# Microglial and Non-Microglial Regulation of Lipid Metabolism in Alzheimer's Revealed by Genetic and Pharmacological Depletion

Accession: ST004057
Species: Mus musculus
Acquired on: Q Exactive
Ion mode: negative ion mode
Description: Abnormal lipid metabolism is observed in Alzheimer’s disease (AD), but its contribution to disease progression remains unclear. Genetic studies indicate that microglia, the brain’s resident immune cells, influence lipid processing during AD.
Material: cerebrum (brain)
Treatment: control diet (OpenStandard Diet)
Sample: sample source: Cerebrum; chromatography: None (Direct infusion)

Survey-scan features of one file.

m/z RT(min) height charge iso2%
808.511 0.84 7.0e4 - -
814.559 0.84 6.9e4 - -
806.495 0.84 6.9e4 - -
723.476 0.84 6.2e4 2 -
970.936 0.84 5.1e4 - -
784.986 0.84 4.4e4 - -
807.548 0.84 4.2e4 - -
834.567 0.84 4.2e4 - -
774.496 0.84 4.1e4 - -
700.525 0.84 4.0e4 - -
728.376 0.84 3.9e4 - -
674.396 0.84 3.9e4 - -
728.558 0.84 3.8e4 1 -
749.530 0.84 3.8e4 - -
805.519 0.84 3.7e4 - -
916.849 0.84 3.7e4 - -
678.402 0.84 3.6e4 - -
771.476 0.84 3.6e4 - -
744.553 0.84 3.6e4 - -
770.504 0.84 3.6e4 - -
678.463 0.84 3.5e4 - -
887.608 0.84 3.3e4 - -
874.605 0.84 3.1e4 - -
593.407 0.84 3.0e4 - -
685.515 0.84 2.9e4 - -
746.486 0.84 2.9e4 - -
861.593 0.85 3.4e4 - -
759.477 0.86 3.6e4 - -
838.539 0.91 3.2e4 - -
708.435 0.92 2.5e5 - -
973.781 0.92 1.5e5 - -
748.474 0.92 1.0e5 1 13
804.515 0.92 6.9e4 - -
643.381 0.92 6.7e4 1 -
710.431 0.92 6.7e4 - -
794.545 0.92 6.3e4 - -
812.540 0.92 6.3e4 - -
769.500 0.92 5.8e4 - -
982.840 0.92 5.8e4 - -
910.550 0.92 5.3e4 - -
664.346 0.92 5.1e4 - -
864.566 0.92 4.8e4 - -
809.515 0.92 4.6e4 - -
772.526 0.92 4.5e4 - -
975.779 0.92 4.4e4 - -
703.403 0.92 4.0e4 - -
858.468 0.92 4.0e4 - -
850.521 0.92 3.7e4 - -
941.802 0.92 3.7e4 - -
759.464 0.92 3.6e4 - -
854.495 0.92 3.4e4 1 -
710.372 0.92 3.4e4 - -
603.249 0.92 3.4e4 - -
834.580 0.92 3.2e4 1 -
774.526 0.92 3.2e4 - -
942.925 0.92 3.2e4 - -
722.451 0.92 3.1e4 - -
678.402 0.92 3.1e4 - -
768.528 0.92 3.1e4 1 -
722.513 0.92 3.0e4 - -
630.375 0.92 3.0e4 - -
739.380 0.92 3.5e4 1 -
974.827 0.92 3.0e4 - -
738.499 0.93 1.3e5 1 -
748.985 0.93 1.1e5 2 -
724.483 0.93 1.1e5 - -
736.986 0.93 9.9e4 - -
735.476 0.93 9.1e4 2 -
727.507 0.93 7.0e4 1 -
620.918 0.93 4.9e4 - -
741.382 0.93 4.3e4 1 -
866.501 0.93 4.1e4 1 -
712.483 0.93 3.7e4 - -
734.970 0.93 3.5e4 - -
587.319 0.93 3.3e4 - -
773.993 0.94 6.1e4 - -
892.615 0.94 4.3e4 - -
759.978 0.94 3.8e4 - -
834.568 0.94 3.7e4 - -
764.522 0.94 3.5e4 - -
887.845 0.99 5.7e4 - -
609.947 0.99 3.0e4 - -
728.558 1.06 3.7e4 - -
863.562 1.06 9.4e4 1 -
817.577 1.06 6.1e4 1 -
886.604 1.06 5.4e4 - -
802.557 1.06 3.7e4 - -
861.546 1.06 3.5e4 - -
838.539 1.06 3.3e4 - -
844.604 1.06 2.9e4 - -
678.432 1.07 6.8e6 1 -
857.515 1.07 5.8e5 - -
810.526 1.07 4.9e5 1 12
673.479 1.07 2.3e5 1 -
760.510 1.07 2.1e5 - -
620.417 1.07 1.6e5 - -
973.781 1.07 1.6e5 - -
749.492 1.07 1.3e5 - -
833.515 1.07 1.2e5 - -
849.544 1.07 1.1e5 1 -
832.547 1.07 1.1e5 - -
736.483 1.07 1.1e5 2 -
878.495 1.07 1.1e5 1 18
750.498 1.07 1.0e5 2 -
673.392 1.07 1.0e5 1 -
709.438 1.07 1.0e5 - -
724.483 1.07 1.0e5 2 -
865.499 1.07 1.0e5 - -
681.441 1.07 9.8e4 - -
881.515 1.07 9.8e4 - -
780.517 1.07 9.4e4 1 -
747.477 1.07 9.3e4 2 -
820.510 1.07 9.1e4 - -
709.368 1.07 8.3e4 - -
760.484 1.07 7.6e4 2 -
710.431 1.07 7.5e4 1 -
806.495 1.07 7.3e4 - -
773.491 1.07 7.3e4 1 -
808.511 1.07 7.3e4 - -
727.001 1.07 7.2e4 1 -
814.559 1.07 7.1e4 1 -
643.381 1.07 6.7e4 1 -
825.545 1.07 6.6e4 - -
763.508 1.07 6.3e4 - -
840.562 1.07 6.3e4 - -
769.500 1.07 6.2e4 - -
806.545 1.07 6.1e4 - -
699.494 1.07 5.9e4 1 -
975.780 1.07 5.8e4 - -
860.589 1.07 5.7e4 - -
772.483 1.07 5.7e4 - -
664.346 1.07 5.4e4 1 -
794.545 1.07 5.0e4 - -
858.468 1.07 5.0e4 - -
741.381 1.07 4.9e4 - -
910.550 1.07 4.8e4 1 -
821.543 1.07 4.8e4 - -
734.469 1.07 4.7e4 - -
798.535 1.07 4.6e4 - -
892.928 1.07 4.5e4 - -
620.918 1.07 4.4e4 - -
703.402 1.07 4.3e4 1 -
679.358 1.07 4.2e4 - -
721.499 1.07 4.1e4 - -
749.530 1.07 3.8e4 - -
854.495 1.07 3.8e4 - -
771.978 1.07 3.7e4 - -
718.464 1.07 3.6e4 - -
724.498 1.07 3.5e4 - -
721.334 1.07 3.5e4 - -
712.986 1.07 3.4e4 2 -
704.302 1.07 3.3e4 - -
834.567 1.07 3.3e4 - -
587.318 1.07 3.2e4 - -
836.941 1.07 3.2e4 - -
695.461 1.07 3.1e4 1 -
810.943 1.07 3.0e4 - -
740.008 1.07 2.9e4 2 -
800.542 1.07 2.9e4 - -
830.532 1.07 2.9e4 1 -
665.271 1.07 2.9e4 - -
892.530 1.08 3.0e4 1 -
780.527 1.25 4.5e4 - -
876.620 1.26 3.3e4 - -
889.624 1.26 4.4e5 1 22
790.535 1.26 3.2e5 1 14
766.536 1.26 2.5e5 - -
878.600 1.26 1.7e5 1 -
774.542 1.26 1.7e5 - -
746.510 1.26 1.4e5 - -
750.542 1.26 1.2e5 1 -
762.506 1.26 1.1e5 - -
888.555 1.26 1.1e5 - -
726.541 1.26 9.1e4 1 -
862.605 1.26 8.9e4 1 -
773.530 1.26 8.2e4 - -
812.541 1.26 7.7e4 - -
907.635 1.26 7.5e4 - -
864.566 1.26 7.0e4 - -
886.604 1.26 7.0e4 1 -
688.480 1.26 6.4e4 - -
739.505 1.26 6.2e4 - -
764.522 1.26 5.4e4 1 -
842.588 1.26 5.2e4 - -
728.558 1.26 5.0e4 1 -
700.525 1.26 5.0e4 1 -
739.379 1.26 5.0e4 1 -
742.537 1.26 4.8e4 1 -
722.511 1.26 4.8e4 1 -
794.567 1.26 4.3e4 1 -
821.514 1.26 4.3e4 - -
744.552 1.26 4.1e4 1 -
861.592 1.26 4.0e4 - -
834.567 1.26 4.0e4 - -
770.504 1.26 3.9e4 - -
678.463 1.26 3.8e4 - -
778.572 1.26 3.8e4 1 -
711.365 1.26 3.3e4 - -
830.589 1.26 3.2e4 - -
768.543 1.26 3.2e4 - -
795.548 1.26 3.1e4 - -
776.557 1.26 3.1e4 1 -
754.573 1.26 2.9e4 - -
892.615 1.27 4.8e4 1 -
816.573 1.29 1.5e5 - -
906.632 1.29 1.3e5 - -
772.526 1.29 5.7e4 - -
812.541 1.29 5.5e4 - -
724.498 1.29 3.7e4 - -
716.521 1.29 3.6e4 - -
726.499 1.30 7.6e4 - -
727.506 1.30 5.9e4 1 -
772.986 1.33 5.7e4 - -
749.477 1.33 4.2e4 - -
834.567 1.33 2.9e4 - -
834.567 1.42 3.6e4 - -
761.491 1.43 1.1e5 - -
747.477 1.43 7.6e4 - -
812.540 1.43 6.0e4 - -
866.501 1.43 5.3e4 - -
861.547 1.43 4.5e4 - -
749.530 1.43 3.4e4 - -
678.463 1.43 3.3e4 1 -
712.986 1.43 3.3e4 - -
780.527 1.43 3.2e4 - -
770.503 1.43 3.1e4 - -
759.463 1.46 4.1e4 - -
792.935 1.46 3.7e4 - -
834.567 1.46 3.4e4 - -
578.068 1.46 2.9e4 - -
724.498 1.50 3.6e4 - -
812.541 1.51 6.0e4 - -
723.978 1.51 5.6e4 - -
758.531 1.51 4.2e4 - -
734.970 1.51 3.3e4 - -
910.936 1.51 3.0e4 - -
722.970 1.51 2.9e4 - -
738.499 1.54 1.6e5 - -
727.001 1.54 7.6e4 - -
748.483 1.54 6.9e4 - -
759.477 1.54 4.8e4 - -
734.469 1.54 4.2e4 - -
834.563 1.54 3.0e4 - -
838.539 1.60 3.5e4 - -
749.477 1.60 6.0e4 1 -
665.438 1.60 5.6e4 - -
557.308 1.60 4.6e4 - -
678.463 1.60 3.8e4 1 -
834.567 1.60 3.5e4 - -
850.547 1.60 3.3e4 - -
722.467 1.60 3.2e4 - -
722.512 1.62 3.3e4 - -
786.563 1.66 3.9e4 - -
772.985 1.70 5.9e4 - -
710.970 1.70 2.9e4 - -
559.951 1.71 4.5e4 - -
678.401 1.71 3.0e4 1 -
749.530 1.74 4.3e4 - -
713.491 1.78 5.4e4 - -
739.505 1.78 5.2e4 - -
784.985 1.78 4.4e4 - -
780.528 1.78 3.5e4 - -
712.484 1.80 3.1e4 - -
812.541 1.81 7.0e4 - -
610.280 1.81 4.1e4 - -
678.401 1.81 3.6e4 - -
862.552 1.81 3.3e4 - -
834.567 1.86 2.9e4 - -
587.318 1.88 4.2e4 - -
747.515 1.92 2.3e5 - -
748.473 1.92 1.7e5 - -
881.516 1.92 1.1e5 - -
673.392 1.92 1.0e5 - -
724.483 1.92 9.9e4 - -
812.539 1.92 7.3e4 - -
808.511 1.92 7.3e4 - -
806.495 1.92 7.2e4 1 -
786.391 1.92 6.0e4 1 -
725.993 1.92 5.4e4 - -
734.970 1.92 4.1e4 - -
678.463 1.92 4.0e4 1 -
630.375 1.92 3.8e4 - -
802.557 1.92 3.7e4 - -
567.272 1.92 3.4e4 - -
800.542 1.92 3.1e4 - -
855.498 1.92 3.0e4 - -
603.321 1.93 9.8e4 - -
726.499 1.93 8.9e4 - -
703.299 1.93 8.0e4 - -
760.484 1.93 8.0e4 - -
780.516 1.93 7.3e4 - -
975.779 1.93 6.0e4 - -
751.503 1.93 5.0e4 - -
759.977 1.93 4.1e4 - -
834.567 1.93 4.0e4 - -
718.464 1.93 3.8e4 - -
744.552 1.93 3.5e4 1 -
700.498 1.93 3.4e4 - -
795.548 1.93 3.3e4 - -
762.999 1.93 3.2e4 - -
659.945 1.93 3.0e4 - -
710.970 1.93 3.0e4 1 -
714.496 1.93 2.9e4 2 -
768.543 1.93 2.9e4 - -
782.495 1.94 3.0e4 1 -
768.528 1.94 2.9e4 - -
974.784 1.95 1.2e5 - -
879.604 1.95 6.1e4 - -
905.619 1.95 5.7e4 - -
941.802 1.95 3.2e4 - -
772.526 1.96 5.1e4 - -
598.359 1.96 3.7e4 - -
792.542 1.96 3.4e4 - -
738.498 1.97 1.1e5 - -
747.978 1.97 9.0e4 - -
659.383 1.97 8.0e4 - -
725.489 1.97 7.7e4 - -
760.985 1.97 7.4e4 - -
620.919 1.97 4.6e4 - -
809.515 1.97 4.5e4 - -
789.475 1.97 3.3e4 1 -
841.499 1.97 3.1e4 - -
887.608 1.97 3.0e4 - -
749.993 1.98 1.6e5 - -
812.541 1.98 6.3e4 1 -
784.484 1.98 5.2e4 - -
678.402 1.98 3.7e4 - -
785.550 1.98 3.2e4 - -
722.467 1.98 3.0e4 - -
812.541 2.04 4.5e4 - -
784.985 2.12 4.5e4 - -
774.495 2.12 4.4e4 - -
592.947 2.12 3.7e4 - -
892.616 2.12 3.7e4 - -
815.561 2.12 3.7e4 - -
722.467 2.12 3.0e4 - -
684.539 2.12 3.0e4 - -
834.565 2.14 3.5e4 - -
659.548 2.15 2.9e4 - -
727.507 2.15 8.0e4 - -
749.530 2.15 3.0e4 - -
774.542 2.21 1.5e5 1 19
726.541 2.21 1.1e5 - -
725.490 2.21 7.5e4 2 -
728.558 2.21 6.0e4 1 -
713.492 2.21 5.3e4 - -
700.525 2.21 4.5e4 - -
834.581 2.21 4.1e4 - -
712.986 2.21 3.5e4 - -
740.008 2.21 3.4e4 - -
773.993 2.22 5.8e4 - -
722.451 2.22 3.4e4 - -
834.568 2.22 3.3e4 - -
711.435 2.22 3.2e4 - -
821.514 2.31 3.4e4 - -
854.495 2.31 3.1e4 - -
812.541 2.32 6.5e4 - -
678.463 2.32 3.4e4 1 -
771.475 2.32 3.0e4 - -
716.521 2.32 2.9e4 - -
704.405 2.32 2.9e4 - -
632.327 2.33 6.3e4 1 -
723.978 2.33 5.0e4 - -
764.521 2.33 3.8e4 - -
784.985 2.33 3.8e4 2 -
776.507 2.33 3.7e4 - -
722.512 2.33 3.2e4 1 -
604.313 2.34 4.1e4 - -
812.541 2.46 6.4e4 - -
678.401 2.46 3.5e4 - -
812.541 2.56 5.0e4 - -
722.970 2.56 3.9e4 - -
812.537 2.63 5.8e4 - -
854.495 2.65 3.3e4 - -
709.368 2.66 9.9e4 - -
643.381 2.66 9.1e4 - -
710.431 2.66 8.3e4 - -
727.001 2.66 7.2e4 - -
587.318 2.66 4.3e4 - -
768.528 2.66 3.1e4 1 -
834.567 2.66 3.0e4 - -
695.461 2.66 2.9e4 1 -
678.402 2.69 3.2e4 - -
861.547 2.74 3.8e4 - -
678.463 2.75 3.2e4 - -
744.553 2.75 3.0e4 - -
834.567 2.76 2.9e4 - -
794.544 2.79 6.2e4 - -
941.802 2.79 4.2e4 - -
751.544 2.79 4.0e4 - -
792.542 2.79 3.6e4 - -
850.547 2.79 3.0e4 - -
749.530 2.80 4.3e4 - -
781.531 2.80 3.3e4 - -
593.407 2.80 3.0e4 - -
834.566 2.80 3.0e4 - -
812.542 2.81 7.3e4 - -
728.558 2.81 4.5e4 1 -
759.478 2.81 3.3e4 - -
722.467 2.81 3.2e4 - -
